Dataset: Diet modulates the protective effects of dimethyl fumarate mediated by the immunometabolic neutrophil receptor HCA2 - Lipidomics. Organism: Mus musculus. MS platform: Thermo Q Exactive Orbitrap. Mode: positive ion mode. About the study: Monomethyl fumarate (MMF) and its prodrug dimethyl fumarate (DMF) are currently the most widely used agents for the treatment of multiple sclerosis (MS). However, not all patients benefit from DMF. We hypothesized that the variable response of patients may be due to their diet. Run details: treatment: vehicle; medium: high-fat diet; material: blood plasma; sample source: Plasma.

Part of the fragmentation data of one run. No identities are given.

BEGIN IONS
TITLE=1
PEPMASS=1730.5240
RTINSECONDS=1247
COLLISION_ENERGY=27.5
180.220 7
180.993 7
200.211 7
301.724 10
305.548 9
339.297 12
575.507 59
577.521 70
601.522 100
1131.182 13
END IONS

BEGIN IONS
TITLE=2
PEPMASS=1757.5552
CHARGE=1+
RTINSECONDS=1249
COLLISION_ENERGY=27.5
263.238 11
265.253 12
575.505 38
576.509 12
577.521 36
578.524 12
601.521 100
602.524 35
603.536 51
604.540 17
END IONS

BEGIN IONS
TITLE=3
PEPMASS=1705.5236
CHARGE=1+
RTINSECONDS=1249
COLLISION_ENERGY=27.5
239.238 10
263.238 9
551.505 26
552.508 11
575.506 100
576.509 38
577.521 48
578.524 18
601.521 49
602.524 18
END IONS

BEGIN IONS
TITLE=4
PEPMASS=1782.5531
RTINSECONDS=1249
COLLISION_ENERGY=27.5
203.180 12
265.253 13
339.289 14
575.507 34
577.521 100
578.524 31
601.521 60
603.536 40
625.522 17
651.540 18
END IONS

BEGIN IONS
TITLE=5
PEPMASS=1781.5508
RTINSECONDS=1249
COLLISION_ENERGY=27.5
135.117 10
265.253 13
295.244 10
339.291 13
575.506 39
577.521 100
601.519 45
603.537 34
625.519 21
651.539 16
END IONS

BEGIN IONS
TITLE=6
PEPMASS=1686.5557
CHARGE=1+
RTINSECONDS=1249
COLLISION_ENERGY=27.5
523.474 43
524.482 16
570.550 98
571.555 41
575.506 88
576.510 48
577.521 100
578.524 40
601.522 93
602.524 42
END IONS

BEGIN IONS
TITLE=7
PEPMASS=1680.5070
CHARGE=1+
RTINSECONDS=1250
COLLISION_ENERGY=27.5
239.239 9
549.489 16
550.494 8
551.506 45
552.513 15
575.506 100
576.508 43
577.518 28
601.520 27
602.526 9
END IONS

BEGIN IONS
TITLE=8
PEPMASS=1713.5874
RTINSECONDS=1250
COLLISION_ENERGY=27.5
570.549 37
601.519 79
602.524 35
603.538 67
853.731 35
854.733 72
855.738 52
879.742 44
880.750 100
881.753 77
END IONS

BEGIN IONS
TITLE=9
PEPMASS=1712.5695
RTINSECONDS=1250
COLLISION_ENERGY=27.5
597.488 19
599.504 18
601.521 28
603.536 22
853.727 42
854.732 73
855.734 26
879.746 66
880.748 100
881.751 38
END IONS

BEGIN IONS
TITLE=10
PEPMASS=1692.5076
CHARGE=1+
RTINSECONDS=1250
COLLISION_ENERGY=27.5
575.508 9
577.523 13
597.491 15
601.522 11
623.505 18
624.508 9
834.756 50
835.765 37
879.744 100
880.747 86
END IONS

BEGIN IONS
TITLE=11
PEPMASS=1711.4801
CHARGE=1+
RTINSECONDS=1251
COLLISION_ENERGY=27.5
575.507 16
577.520 7
597.488 23
598.493 7
599.504 10
623.502 13
853.728 71
854.734 43
879.744 100
880.748 60
END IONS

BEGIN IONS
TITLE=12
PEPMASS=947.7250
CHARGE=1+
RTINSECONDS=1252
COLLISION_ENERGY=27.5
91.949 6
91.955 4
575.505 5
577.521 8
597.489 8
599.503 6
601.518 6
623.507 14
650.844 4
879.744 100
END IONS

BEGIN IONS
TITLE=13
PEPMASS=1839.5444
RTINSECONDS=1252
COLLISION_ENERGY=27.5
601.518 23
602.527 28
603.534 33
604.536 26
654.560 20
905.755 55
929.759 28
955.776 100
956.779 55
981.793 43
END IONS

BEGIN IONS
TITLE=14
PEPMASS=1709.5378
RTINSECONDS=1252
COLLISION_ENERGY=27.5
575.505 94
576.509 90
577.518 100
578.526 55
579.533 39
601.525 52
602.525 51
603.531 39
879.744 43
1196.900 25
END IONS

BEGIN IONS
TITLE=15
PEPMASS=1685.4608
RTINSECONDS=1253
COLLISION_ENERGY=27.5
270.641 15
289.824 15
318.937 14
422.308 16
597.492 23
853.730 100
854.734 88
879.743 28
880.753 32
1100.619 23
END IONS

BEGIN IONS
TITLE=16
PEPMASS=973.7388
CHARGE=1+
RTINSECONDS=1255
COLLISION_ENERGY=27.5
91.951 29
109.102 3
273.223 3
599.508 5
601.528 4
603.534 8
621.484 4
623.507 8
625.518 10
905.762 100
END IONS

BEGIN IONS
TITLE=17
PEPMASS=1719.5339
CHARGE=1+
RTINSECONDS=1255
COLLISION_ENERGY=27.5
265.254 22
563.506 71
575.507 80
576.507 26
577.521 100
578.526 30
589.523 39
601.527 71
602.521 33
603.537 47
END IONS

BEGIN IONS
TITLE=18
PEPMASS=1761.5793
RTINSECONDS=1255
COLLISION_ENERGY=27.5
575.509 41
576.510 49
577.518 63
578.524 49
601.523 69
602.522 75
603.534 100
604.539 87
605.548 43
905.762 52
END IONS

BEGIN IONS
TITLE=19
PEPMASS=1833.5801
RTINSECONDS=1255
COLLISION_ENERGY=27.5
252.343 32
471.146 42
597.636 43
603.539 100
END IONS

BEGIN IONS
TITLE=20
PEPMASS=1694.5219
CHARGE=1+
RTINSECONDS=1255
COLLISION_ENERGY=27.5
152.542 45
239.234 45
377.767 52
551.515 61
575.508 100
577.526 91
720.661 66
1003.249 63
1089.640 76
1168.079 69
END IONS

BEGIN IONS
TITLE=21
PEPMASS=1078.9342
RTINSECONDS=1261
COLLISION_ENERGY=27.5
86.097 7
91.949 17
149.947 4
184.074 100
217.817 4
264.267 4
365.994 5
491.144 4
622.659 5
654.034 4
END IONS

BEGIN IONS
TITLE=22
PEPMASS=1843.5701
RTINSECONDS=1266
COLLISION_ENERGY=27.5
466.841 13
470.098 15
838.862 15
907.773 20
932.783 17
957.791 100
958.797 37
983.812 44
984.837 17
1545.385 20
END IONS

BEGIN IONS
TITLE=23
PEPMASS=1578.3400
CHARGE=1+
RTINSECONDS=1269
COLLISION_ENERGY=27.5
577.127 3
577.524 7
599.503 9
603.537 6
605.996 3
625.519 9
719.574 3
729.113 4
881.760 100
882.753 3
END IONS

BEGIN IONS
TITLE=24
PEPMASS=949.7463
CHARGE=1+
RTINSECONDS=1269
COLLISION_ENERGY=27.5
91.950 24
95.086 5
97.973 5
247.243 4
577.519 10
599.507 13
603.542 4
625.518 15
881.592 5
881.759 100
END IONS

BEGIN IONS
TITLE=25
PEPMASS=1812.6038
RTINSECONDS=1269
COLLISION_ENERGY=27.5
265.254 38
354.826 18
452.688 20
496.171 22
577.522 39
601.526 33
603.538 82
605.548 100
606.561 50
877.721 23
END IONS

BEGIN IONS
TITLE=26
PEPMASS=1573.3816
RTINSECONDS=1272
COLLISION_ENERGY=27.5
171.440 87
217.229 100
294.586 95
294.819 99
END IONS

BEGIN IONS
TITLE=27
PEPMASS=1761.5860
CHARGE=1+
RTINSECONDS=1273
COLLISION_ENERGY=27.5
172.270 61
227.168 59
288.912 59
577.521 81
603.541 93
765.649 80
773.624 76
903.895 91
1618.519 100
1657.131 97
END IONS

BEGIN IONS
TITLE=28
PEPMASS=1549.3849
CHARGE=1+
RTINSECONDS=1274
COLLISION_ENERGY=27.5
265.253 14
363.952 9
575.507 23
576.508 20
577.520 100
578.527 37
579.540 15
580.540 11
603.539 56
604.543 26
END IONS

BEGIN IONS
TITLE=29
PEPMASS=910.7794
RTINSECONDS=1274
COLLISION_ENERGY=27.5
71.086 44
71.952 15
80.943 15
81.070 21
82.878 16
85.101 43
91.950 31
709.283 21
746.709 22
910.775 100
END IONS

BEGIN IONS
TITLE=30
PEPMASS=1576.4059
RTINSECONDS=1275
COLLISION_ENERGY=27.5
319.264 30
448.107 27
529.682 30
601.520 74
603.542 100
605.555 42
606.554 54
637.698 31
677.206 30
1540.997 33
END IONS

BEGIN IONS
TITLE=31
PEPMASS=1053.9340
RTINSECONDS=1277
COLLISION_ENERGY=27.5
86.097 7
91.951 10
125.000 4
179.082 3
184.074 100
215.181 3
290.822 3
478.959 3
641.168 3
648.601 3
END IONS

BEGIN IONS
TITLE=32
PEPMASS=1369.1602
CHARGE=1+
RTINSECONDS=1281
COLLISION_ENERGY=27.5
147.117 3
161.133 3
327.230 94
328.234 26
369.352 5
370.355 4
371.359 2
695.576 100
696.579 97
696.704 3
END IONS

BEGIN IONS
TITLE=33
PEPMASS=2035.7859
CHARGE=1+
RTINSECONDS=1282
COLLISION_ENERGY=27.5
147.117 10
149.133 4
161.133 10
175.149 5
203.180 4
215.180 4
243.212 6
259.242 4
369.353 100
370.356 14
END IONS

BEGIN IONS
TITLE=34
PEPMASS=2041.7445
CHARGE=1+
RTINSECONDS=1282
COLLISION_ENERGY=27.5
161.133 1
327.230 40
327.270 1
328.234 3
369.353 5
370.355 3
371.358 2
695.576 100
696.579 23
947.297 1
END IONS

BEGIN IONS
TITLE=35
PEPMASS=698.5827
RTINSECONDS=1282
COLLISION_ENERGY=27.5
74.909 5
91.948 18
91.955 20
141.142 5
327.230 25
328.233 55
329.236 56
330.240 16
540.300 6
698.585 100
END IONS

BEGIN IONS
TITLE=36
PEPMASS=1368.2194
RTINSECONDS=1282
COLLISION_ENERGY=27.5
109.101 2
135.117 2
147.117 3
161.133 3
327.230 60
369.352 6
370.356 5
371.358 4
372.362 2
695.576 100
END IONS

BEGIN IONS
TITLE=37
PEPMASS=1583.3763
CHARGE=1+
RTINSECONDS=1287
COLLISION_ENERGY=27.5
121.166 16
125.695 18
181.762 22
264.325 25
314.571 29
332.040 25
493.988 33
883.790 40
909.784 100
910.793 85
END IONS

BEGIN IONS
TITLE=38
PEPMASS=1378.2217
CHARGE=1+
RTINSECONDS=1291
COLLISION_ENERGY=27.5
133.173 81
358.772 84
386.346 98
412.083 92
452.238 81
1217.255 100
END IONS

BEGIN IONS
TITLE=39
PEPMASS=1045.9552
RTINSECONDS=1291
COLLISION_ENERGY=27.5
91.948 80
91.954 100
121.101 42
135.117 60
147.118 45
149.133 53
161.133 67
369.354 93
370.356 39
874.942 43
END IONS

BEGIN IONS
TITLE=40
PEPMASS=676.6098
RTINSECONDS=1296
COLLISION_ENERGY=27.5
81.070 45
91.949 58
91.954 67
95.086 100
107.086 45
109.102 56
121.103 32
137.132 35
174.102 39
676.613 99
END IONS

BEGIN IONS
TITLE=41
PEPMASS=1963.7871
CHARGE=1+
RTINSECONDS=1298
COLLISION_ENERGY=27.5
135.117 6
147.117 10
149.133 4
161.133 11
175.149 5
215.180 4
233.227 4
243.211 6
369.353 100
370.356 13
END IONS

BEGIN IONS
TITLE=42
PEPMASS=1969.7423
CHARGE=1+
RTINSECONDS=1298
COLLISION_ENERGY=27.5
135.116 1
147.117 2
161.133 2
303.230 34
304.234 2
369.352 10
370.356 7
371.360 2
671.576 100
672.579 24
END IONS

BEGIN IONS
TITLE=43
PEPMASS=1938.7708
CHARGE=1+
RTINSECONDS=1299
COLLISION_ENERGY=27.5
135.117 6
147.118 8
149.133 4
161.133 10
189.164 4
203.180 4
243.211 4
259.242 4
369.352 100
370.356 14
END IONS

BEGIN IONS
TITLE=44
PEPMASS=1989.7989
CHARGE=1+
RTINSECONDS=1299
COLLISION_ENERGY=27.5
147.117 11
161.133 12
175.148 7
189.164 6
203.180 5
233.228 4
243.211 7
257.226 4
369.352 100
370.356 18
END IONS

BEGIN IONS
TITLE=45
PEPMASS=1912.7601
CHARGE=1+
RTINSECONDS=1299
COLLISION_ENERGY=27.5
135.116 8
147.117 8
161.133 9
175.149 6
243.212 5
259.242 5
287.275 5
369.353 100
369.398 6
370.355 13
END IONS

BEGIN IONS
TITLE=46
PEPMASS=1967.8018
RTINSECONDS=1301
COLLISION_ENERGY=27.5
135.117 10
147.117 12
149.133 6
161.133 14
175.148 7
243.211 7
369.353 100
370.356 46
371.362 12
383.369 6
END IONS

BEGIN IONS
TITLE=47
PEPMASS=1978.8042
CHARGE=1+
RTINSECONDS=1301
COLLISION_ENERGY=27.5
147.117 14
149.133 6
161.133 18
175.149 5
243.212 9
259.243 5
369.353 100
370.356 15
383.369 36
384.373 5
END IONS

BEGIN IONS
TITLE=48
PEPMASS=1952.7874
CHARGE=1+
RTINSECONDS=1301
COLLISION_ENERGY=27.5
135.117 6
147.117 11
161.133 11
175.148 5
219.211 4
243.210 4
369.353 100
369.398 5
370.356 16
383.370 5
END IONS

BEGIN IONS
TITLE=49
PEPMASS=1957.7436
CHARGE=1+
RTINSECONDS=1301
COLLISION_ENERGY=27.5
147.117 5
161.132 4
303.230 32
369.353 15
370.357 8
671.576 100
672.579 26
685.593 5
1146.595 4
1913.540 4
END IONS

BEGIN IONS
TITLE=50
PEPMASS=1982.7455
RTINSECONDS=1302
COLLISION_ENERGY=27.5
161.133 14
303.230 37
369.353 49
370.355 26
371.362 11
383.370 28
384.373 16
397.385 22
671.576 100
685.593 36
END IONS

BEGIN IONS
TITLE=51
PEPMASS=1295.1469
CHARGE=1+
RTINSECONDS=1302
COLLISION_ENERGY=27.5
91.949 67
91.955 49
115.114 22
138.990 18
303.230 93
671.575 87
672.585 100
1094.356 25
END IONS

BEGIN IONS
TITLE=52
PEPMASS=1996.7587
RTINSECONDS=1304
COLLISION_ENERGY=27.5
147.117 16
303.230 43
369.355 47
370.356 15
397.385 37
398.388 21
671.576 100
695.576 23
697.591 29
699.608 48
END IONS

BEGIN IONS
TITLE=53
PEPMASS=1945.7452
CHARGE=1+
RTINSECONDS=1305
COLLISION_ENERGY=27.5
162.984 8
303.230 62
434.231 11
573.047 12
629.128 12
671.575 100
672.585 36
673.596 13
685.594 30
1425.994 14
END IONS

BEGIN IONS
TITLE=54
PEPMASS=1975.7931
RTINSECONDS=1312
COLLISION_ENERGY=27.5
147.117 6
161.133 8
175.149 4
243.211 3
305.246 37
369.353 59
370.356 17
371.360 8
673.591 100
674.595 24
END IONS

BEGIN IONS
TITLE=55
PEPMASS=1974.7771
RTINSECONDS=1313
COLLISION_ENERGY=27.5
147.117 16
161.133 15
175.149 8
243.211 7
305.246 30
369.353 100
370.356 89
371.359 31
372.363 6
673.591 86
END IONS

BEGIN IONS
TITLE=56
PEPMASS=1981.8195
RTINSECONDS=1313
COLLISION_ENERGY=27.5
147.117 18
161.133 16
175.149 10
305.246 21
312.290 11
369.353 100
370.356 94
371.360 36
673.592 69
680.636 30
END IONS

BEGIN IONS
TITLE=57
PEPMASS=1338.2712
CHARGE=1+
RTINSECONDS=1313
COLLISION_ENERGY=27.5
135.118 6
175.149 7
276.273 5
312.291 36
369.352 18
370.357 10
371.359 7
406.369 6
680.636 100
1320.487 8
END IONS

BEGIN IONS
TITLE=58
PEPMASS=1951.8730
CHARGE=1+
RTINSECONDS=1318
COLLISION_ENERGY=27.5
135.117 7
147.117 11
161.133 11
175.149 5
243.211 7
305.246 9
369.353 100
370.356 15
673.592 13
674.595 15
END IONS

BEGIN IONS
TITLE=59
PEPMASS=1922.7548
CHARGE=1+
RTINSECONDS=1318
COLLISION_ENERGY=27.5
147.117 4
279.230 12
305.246 40
369.353 24
370.356 15
371.360 6
647.576 25
648.578 6
673.592 100
674.596 26
END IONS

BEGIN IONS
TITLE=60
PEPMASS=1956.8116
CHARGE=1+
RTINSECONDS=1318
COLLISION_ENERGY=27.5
147.117 15
161.133 13
305.246 27
312.290 28
369.353 100
383.368 29
673.593 54
674.596 39
680.635 58
681.639 41
END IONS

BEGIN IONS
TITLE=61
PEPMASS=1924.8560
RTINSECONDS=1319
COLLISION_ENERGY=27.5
147.117 11
161.133 11
279.230 11
305.246 38
306.249 8
369.353 100
647.576 18
648.579 13
673.591 77
674.595 58
END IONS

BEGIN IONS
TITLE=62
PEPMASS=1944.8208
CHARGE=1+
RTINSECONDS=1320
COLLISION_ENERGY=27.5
135.117 7
147.117 11
161.133 11
175.149 6
189.164 4
233.227 4
243.211 6
287.274 4
369.353 100
370.356 14
END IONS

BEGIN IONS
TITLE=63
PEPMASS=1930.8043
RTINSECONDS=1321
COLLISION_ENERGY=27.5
161.132 5
279.230 11
312.290 33
369.351 22
370.357 6
647.578 22
648.588 4
680.636 100
681.635 24
1176.578 5
END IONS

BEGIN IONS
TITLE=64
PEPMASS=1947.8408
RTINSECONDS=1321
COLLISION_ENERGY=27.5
135.117 13
147.117 16
149.134 8
161.133 16
175.149 9
203.180 8
369.353 100
370.356 61
371.362 18
671.574 8
END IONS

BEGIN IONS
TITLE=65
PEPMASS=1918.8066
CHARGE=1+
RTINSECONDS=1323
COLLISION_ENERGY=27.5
135.117 7
147.117 11
149.133 4
161.133 11
175.149 5
233.228 4
243.212 7
259.243 4
369.353 100
370.356 15
END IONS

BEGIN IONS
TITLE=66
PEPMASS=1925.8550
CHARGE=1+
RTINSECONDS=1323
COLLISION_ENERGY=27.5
161.133 11
279.230 10
305.246 22
369.353 100
370.356 17
647.577 17
673.594 33
674.595 39
675.605 47
676.614 10
END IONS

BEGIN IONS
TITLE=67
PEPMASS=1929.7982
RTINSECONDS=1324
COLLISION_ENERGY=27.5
310.868 21
312.289 31
369.354 56
370.357 22
559.503 21
675.605 26
680.635 100
756.803 21
1133.874 27
1350.128 29
END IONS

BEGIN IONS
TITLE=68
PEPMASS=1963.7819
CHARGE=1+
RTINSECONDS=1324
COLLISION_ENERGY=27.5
305.246 51
369.355 24
370.356 23
371.360 12
525.517 13
672.588 14
673.596 100
674.597 25
687.608 46
1766.704 14
END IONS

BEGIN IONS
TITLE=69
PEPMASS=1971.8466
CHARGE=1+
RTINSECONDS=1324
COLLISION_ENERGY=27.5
147.117 13
161.133 10
203.181 10
369.353 100
370.359 25
397.387 11
546.152 9
621.468 10
680.640 17
695.579 10
END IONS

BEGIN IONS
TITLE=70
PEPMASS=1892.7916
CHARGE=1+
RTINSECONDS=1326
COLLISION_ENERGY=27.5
135.117 8
147.117 8
161.133 14
175.148 8
233.227 6
243.211 6
287.274 5
369.353 100
370.357 18
970.543 6
END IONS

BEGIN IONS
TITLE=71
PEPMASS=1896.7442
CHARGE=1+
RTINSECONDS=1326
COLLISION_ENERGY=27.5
240.066 12
279.230 52
369.352 34
370.356 23
647.576 100
648.577 35
1007.185 17
1027.369 17
1274.030 17
1286.274 23
END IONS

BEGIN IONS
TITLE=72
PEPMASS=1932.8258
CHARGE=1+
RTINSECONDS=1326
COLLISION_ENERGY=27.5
135.117 8
147.117 11
161.132 15
175.149 6
243.212 6
369.352 100
370.355 25
383.372 7
779.784 5
845.728 5
END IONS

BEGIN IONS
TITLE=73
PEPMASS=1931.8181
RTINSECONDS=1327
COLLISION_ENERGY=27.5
161.132 9
307.503 8
369.352 100
383.366 14
416.896 8
422.821 8
549.631 9
598.088 13
680.640 24
1208.897 14
END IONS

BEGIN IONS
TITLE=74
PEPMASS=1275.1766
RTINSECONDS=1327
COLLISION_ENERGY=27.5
91.950 100
187.914 16
446.653 21
453.756 16
567.519 18
639.385 18
649.587 29
763.160 18
END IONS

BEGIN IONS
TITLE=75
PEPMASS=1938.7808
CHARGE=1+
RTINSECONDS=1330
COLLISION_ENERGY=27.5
213.586 35
293.245 41
305.246 49
311.999 43
322.630 37
343.763 38
369.354 57
473.559 45
498.783 47
673.589 100
END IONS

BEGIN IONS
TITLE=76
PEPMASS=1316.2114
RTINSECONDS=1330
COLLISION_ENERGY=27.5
91.952 100
170.817 14
360.992 16
369.352 49
370.355 34
627.094 16
1257.202 17
END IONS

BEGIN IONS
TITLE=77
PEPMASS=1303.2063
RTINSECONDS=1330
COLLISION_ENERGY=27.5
91.950 100
137.827 26
202.923 25
369.353 43
370.356 33
473.408 23
519.296 27
675.102 25
854.665 28
END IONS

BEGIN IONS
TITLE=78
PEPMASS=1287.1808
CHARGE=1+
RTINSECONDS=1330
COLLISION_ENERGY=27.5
88.992 18
91.952 100
149.154 18
518.887 22
647.586 22
663.233 24
1115.758 23
1218.789 21
END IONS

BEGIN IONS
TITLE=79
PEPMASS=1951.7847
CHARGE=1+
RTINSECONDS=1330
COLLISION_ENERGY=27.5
146.753 21
147.117 22
162.864 22
305.244 34
320.957 26
369.352 65
451.930 34
673.592 100
1074.769 32
1755.386 38
END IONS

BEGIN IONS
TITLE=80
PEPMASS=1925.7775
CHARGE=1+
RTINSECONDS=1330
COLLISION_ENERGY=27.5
260.188 39
260.294 55
369.354 62
543.299 53
647.580 100
762.385 54
END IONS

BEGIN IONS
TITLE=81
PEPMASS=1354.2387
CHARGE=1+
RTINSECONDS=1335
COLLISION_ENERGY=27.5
264.257 13
306.782 10
333.276 48
369.351 21
701.626 100
712.114 14
970.074 13
995.233 12
1052.958 12
END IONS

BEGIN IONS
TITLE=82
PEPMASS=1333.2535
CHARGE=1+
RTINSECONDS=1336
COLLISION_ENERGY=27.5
301.893 32
312.290 56
369.352 100
427.681 30
526.180 31
680.632 81
828.273 39
1226.307 44
END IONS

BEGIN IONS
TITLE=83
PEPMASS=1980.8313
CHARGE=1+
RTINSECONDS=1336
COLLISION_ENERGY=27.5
305.246 14
307.261 49
369.353 45
370.355 27
371.360 11
673.590 29
674.593 21
675.606 100
676.612 9
716.637 9
END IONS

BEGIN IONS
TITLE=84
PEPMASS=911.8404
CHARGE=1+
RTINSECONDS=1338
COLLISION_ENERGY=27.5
91.949 15
91.954 26
357.705 12
456.758 11
541.220 13
911.838 100
END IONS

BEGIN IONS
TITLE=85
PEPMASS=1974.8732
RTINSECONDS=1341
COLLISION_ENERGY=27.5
147.117 15
161.133 13
175.148 9
243.212 8
369.353 100
370.357 15
387.341 6
597.514 6
601.152 6
1888.212 8
END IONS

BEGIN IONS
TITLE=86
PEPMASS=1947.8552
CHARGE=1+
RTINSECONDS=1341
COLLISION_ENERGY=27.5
147.117 13
161.133 15
340.500 14
346.599 12
359.047 13
369.353 100
370.356 22
588.367 13
590.375 15
815.854 14
END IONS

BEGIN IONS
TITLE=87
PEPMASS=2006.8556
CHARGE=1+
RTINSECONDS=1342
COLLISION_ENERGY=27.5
179.104 63
289.005 57
339.817 62
345.732 63
359.135 65
701.624 98
1059.756 100
1386.777 90
END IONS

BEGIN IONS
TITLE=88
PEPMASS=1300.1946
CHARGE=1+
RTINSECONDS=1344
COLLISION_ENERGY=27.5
91.953 100
94.987 21
359.182 24
360.215 25
730.270 25
1123.051 27
END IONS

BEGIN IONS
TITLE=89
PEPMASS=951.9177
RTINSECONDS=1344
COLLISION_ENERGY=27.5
71.086 76
83.086 68
85.102 88
91.948 76
91.954 100
95.086 84
97.102 80
109.102 63
123.118 65
678.651 89
END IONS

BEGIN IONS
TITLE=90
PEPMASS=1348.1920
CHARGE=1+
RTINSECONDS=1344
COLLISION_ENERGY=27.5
119.915 20
327.230 65
440.132 19
695.574 100
END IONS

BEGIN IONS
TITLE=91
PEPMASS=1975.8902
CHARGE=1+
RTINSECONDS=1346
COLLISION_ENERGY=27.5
147.117 16
161.133 19
229.968 8
253.747 9
364.636 8
369.353 100
370.357 21
420.497 8
671.581 16
1282.187 10
END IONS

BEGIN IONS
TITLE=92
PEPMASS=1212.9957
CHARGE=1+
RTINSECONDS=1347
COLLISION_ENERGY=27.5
91.951 100
109.102 75
197.081 93
350.803 55
385.125 56
521.654 59
593.778 63
623.135 58
1138.283 65
END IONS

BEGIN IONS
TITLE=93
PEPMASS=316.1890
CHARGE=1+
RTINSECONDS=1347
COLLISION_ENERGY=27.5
91.954 5
247.990 3
256.265 7
260.126 5
264.138 4
316.189 100
END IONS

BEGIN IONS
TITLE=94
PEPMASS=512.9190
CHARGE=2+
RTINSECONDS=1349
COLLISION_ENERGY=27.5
73.886 46
86.615 48
91.949 85
91.953 100
94.307 57
114.437 49
397.840 65
572.891 62
709.604 64
732.392 66
END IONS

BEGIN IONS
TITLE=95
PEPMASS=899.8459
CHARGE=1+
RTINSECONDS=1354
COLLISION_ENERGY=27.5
67.055 5
71.086 9
81.070 8
91.948 8
91.954 13
99.982 5
468.212 5
602.525 6
769.566 4
899.842 100
END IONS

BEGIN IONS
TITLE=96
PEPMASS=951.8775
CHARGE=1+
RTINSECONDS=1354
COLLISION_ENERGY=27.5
71.086 5
85.102 5
91.948 9
91.954 10
286.010 5
342.286 5
585.942 5
897.978 5
951.877 100
END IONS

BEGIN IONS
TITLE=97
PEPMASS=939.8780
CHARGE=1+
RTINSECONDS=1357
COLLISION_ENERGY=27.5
91.951 41
92.959 12
151.163 13
180.185 12
181.219 14
445.325 15
662.121 15
939.871 100
END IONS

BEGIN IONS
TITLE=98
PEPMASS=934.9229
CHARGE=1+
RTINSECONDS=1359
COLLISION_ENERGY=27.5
91.948 87
91.954 100
136.019 53
226.952 52
240.968 63
END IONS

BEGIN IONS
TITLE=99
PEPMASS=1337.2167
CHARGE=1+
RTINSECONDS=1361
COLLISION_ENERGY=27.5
104.113 92
146.122 100
195.085 97
354.030 98
374.374 98
END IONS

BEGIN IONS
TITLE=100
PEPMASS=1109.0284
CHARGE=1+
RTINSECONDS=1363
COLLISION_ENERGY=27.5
81.070 29
91.951 100
410.071 20
460.826 21
542.768 21
599.502 30
811.747 31
837.728 20
913.949 21
1051.111 21
END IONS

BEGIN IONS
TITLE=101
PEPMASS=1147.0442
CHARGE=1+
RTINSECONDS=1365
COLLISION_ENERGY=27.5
87.006 17
91.952 100
190.123 16
500.360 18
567.084 17
1059.561 18
END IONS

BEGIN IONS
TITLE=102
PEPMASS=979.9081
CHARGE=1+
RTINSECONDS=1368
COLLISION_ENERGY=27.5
91.950 29
101.062 5
129.172 6
245.089 6
319.218 6
333.362 7
351.421 6
898.832 7
979.905 100
END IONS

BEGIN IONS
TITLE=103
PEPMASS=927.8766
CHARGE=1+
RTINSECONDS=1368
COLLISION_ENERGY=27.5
71.086 5
85.102 9
91.950 13
103.097 7
836.609 5
927.878 100
END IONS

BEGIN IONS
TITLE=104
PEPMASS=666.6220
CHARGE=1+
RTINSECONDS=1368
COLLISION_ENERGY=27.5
91.951 100
127.121 28
462.252 30
590.710 36
END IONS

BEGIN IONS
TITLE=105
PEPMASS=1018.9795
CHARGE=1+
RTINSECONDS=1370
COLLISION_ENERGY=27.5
83.086 53
95.086 72
109.101 63
121.912 51
178.179 60
216.101 61
344.977 58
661.607 100
719.681 85
END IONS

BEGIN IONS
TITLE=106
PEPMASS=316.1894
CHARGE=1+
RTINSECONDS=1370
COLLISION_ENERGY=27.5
57.903 2
79.035 3
91.950 3
151.031 3
166.023 3
256.264 5
260.127 5
316.190 100
END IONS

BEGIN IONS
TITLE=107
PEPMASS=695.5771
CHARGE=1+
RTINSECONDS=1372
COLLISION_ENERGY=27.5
81.889 16
91.950 78
127.135 16
133.007 15
327.231 100
403.200 16
413.263 18
579.397 17
604.152 17
695.573 68
END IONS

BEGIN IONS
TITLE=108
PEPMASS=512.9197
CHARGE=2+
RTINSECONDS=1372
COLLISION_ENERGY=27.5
91.950 100
143.760 56
211.890 46
213.121 49
214.007 48
226.079 56
589.141 50
636.648 48
743.360 49
END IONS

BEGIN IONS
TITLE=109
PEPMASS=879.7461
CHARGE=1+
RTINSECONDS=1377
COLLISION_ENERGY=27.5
74.965 20
85.075 20
91.953 100
105.046 26
139.839 25
394.695 29
769.866 28
879.736 89
END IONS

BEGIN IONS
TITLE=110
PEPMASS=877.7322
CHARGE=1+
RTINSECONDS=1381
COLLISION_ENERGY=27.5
79.035 22
91.951 72
95.087 27
97.938 25
106.109 23
250.232 25
284.169 28
408.808 33
575.501 29
877.722 100
END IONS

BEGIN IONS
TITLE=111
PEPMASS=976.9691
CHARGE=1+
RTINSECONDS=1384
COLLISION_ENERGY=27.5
71.086 78
85.102 62
91.949 100
91.955 74
246.846 34
264.134 34
677.677 35
793.437 36
808.827 36
834.564 34
END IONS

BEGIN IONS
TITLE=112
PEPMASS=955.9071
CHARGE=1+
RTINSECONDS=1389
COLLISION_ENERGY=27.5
91.952 54
97.095 10
482.111 12
624.171 12
955.909 100
END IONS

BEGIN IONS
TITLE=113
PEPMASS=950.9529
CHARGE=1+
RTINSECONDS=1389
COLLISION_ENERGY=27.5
71.086 68
85.102 33
91.948 43
91.954 100
350.692 32
361.175 33
531.162 30
538.884 32
749.200 36
876.880 32
END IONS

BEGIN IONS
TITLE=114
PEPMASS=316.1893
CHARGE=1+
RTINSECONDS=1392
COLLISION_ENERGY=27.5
69.984 2
78.081 2
91.952 6
130.898 2
133.040 2
134.005 2
256.264 4
260.127 5
316.189 100
END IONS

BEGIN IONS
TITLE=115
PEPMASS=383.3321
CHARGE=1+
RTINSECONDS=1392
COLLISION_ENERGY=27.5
67.055 2
81.070 6
91.952 4
107.049 2
135.117 3
196.051 2
263.221 2
271.804 3
383.332 100
END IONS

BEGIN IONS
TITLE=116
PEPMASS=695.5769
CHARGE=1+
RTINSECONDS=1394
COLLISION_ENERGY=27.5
73.887 7
89.876 8
91.950 29
287.848 8
327.230 100
695.575 63
END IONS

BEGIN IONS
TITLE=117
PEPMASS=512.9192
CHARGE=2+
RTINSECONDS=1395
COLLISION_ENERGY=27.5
91.128 47
91.953 100
95.143 45
169.503 46
272.739 49
301.351 54
480.179 51
483.031 58
605.793 55
END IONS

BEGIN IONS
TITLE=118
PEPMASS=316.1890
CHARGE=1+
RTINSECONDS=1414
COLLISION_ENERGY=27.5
51.986 2
81.983 2
91.951 9
97.854 2
116.086 2
123.933 2
148.078 3
256.264 4
260.127 3
316.189 100
END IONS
